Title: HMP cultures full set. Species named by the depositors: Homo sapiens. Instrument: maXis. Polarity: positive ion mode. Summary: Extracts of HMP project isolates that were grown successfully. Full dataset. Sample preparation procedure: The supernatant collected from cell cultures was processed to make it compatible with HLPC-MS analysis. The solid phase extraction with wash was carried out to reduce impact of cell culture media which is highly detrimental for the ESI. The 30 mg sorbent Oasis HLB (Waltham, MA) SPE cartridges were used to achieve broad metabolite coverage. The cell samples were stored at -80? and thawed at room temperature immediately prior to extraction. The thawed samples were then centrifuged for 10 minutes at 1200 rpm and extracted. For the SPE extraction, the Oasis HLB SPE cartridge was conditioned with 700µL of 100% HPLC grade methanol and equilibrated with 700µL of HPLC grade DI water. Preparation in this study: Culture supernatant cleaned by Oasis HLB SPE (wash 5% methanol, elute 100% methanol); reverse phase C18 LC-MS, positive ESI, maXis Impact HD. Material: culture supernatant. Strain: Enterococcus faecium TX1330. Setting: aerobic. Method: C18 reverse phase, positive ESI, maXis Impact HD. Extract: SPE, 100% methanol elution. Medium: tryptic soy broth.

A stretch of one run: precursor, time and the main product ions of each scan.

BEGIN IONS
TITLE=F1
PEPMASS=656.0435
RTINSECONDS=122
86.0509 11
132.9981 16
157.0247 25
240.9753 10
243.9871 15
244.0215 10
390.9783 14
490.0011 9
513.0461 14
656.0450 100
END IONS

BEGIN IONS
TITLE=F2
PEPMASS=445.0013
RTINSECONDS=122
83.9998 29
86.0516 20
102.0028 58
129.9881 44
142.0198 12
147.0079 100
240.9740 12
257.9951 36
288.0656 21
298.9946 17
END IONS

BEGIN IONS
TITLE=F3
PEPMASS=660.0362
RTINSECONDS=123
132.9977 10
243.9863 9
244.0203 6
275.9982 8
390.9785 13
419.0239 6
490.0053 7
513.0472 9
657.0432 12
660.0370 100
END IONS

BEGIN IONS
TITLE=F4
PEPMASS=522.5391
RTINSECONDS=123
84.0360 21
86.0505 75
129.0404 34
147.9914 30
185.0092 15
234.9877 19
240.0282 17
242.0447 22
332.0020 100
356.0339 14
END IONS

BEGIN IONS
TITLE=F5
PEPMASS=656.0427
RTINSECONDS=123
86.0512 14
132.9969 30
157.0259 26
185.0088 12
227.0026 12
243.9840 20
258.9788 13
390.9757 21
513.0441 13
656.0427 100
END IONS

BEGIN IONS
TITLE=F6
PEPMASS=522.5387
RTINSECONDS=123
84.0362 17
86.0512 79
129.0404 19
147.9917 27
185.0090 18
234.9887 21
242.0422 21
332.0013 100
472.0361 17
522.5388 26
END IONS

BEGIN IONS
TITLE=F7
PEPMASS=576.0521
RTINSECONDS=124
110.0166 28
120.0234 24
155.0206 28
213.0279 41
217.0237 48
229.0532 37
235.0146 24
314.0349 100
331.0181 24
576.0475 56
END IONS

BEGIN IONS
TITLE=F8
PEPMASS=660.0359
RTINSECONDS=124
86.0502 11
129.0399 10
132.9960 20
240.9755 11
243.9848 13
275.9988 11
390.9766 18
513.0485 13
657.0448 27
660.0361 100
END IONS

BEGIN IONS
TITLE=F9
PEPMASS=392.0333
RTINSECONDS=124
84.0362 100
86.0509 43
102.0027 19
120.0222 37
129.0396 35
173.0125 38
217.0220 59
244.0212 30
245.0103 22
380.3639 17
END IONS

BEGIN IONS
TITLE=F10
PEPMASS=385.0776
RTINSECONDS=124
110.0159 54
155.0184 24
183.0656 30
197.0396 27
229.0529 34
266.0072 27
286.0509 100
363.0184 38
383.0625 23
385.0773 59
END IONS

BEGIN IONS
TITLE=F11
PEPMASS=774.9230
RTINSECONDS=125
170.9969 11
232.9900 11
254.0016 22
263.9820 12
281.9839 15
430.9677 12
657.8928 21
676.9882 35
677.9907 13
774.9230 100
END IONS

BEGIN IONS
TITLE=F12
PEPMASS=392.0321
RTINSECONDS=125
84.0369 100
86.0511 68
116.0150 22
120.0226 57
129.0401 41
132.9974 19
173.0122 71
217.0205 97
244.0190 38
245.0085 22
END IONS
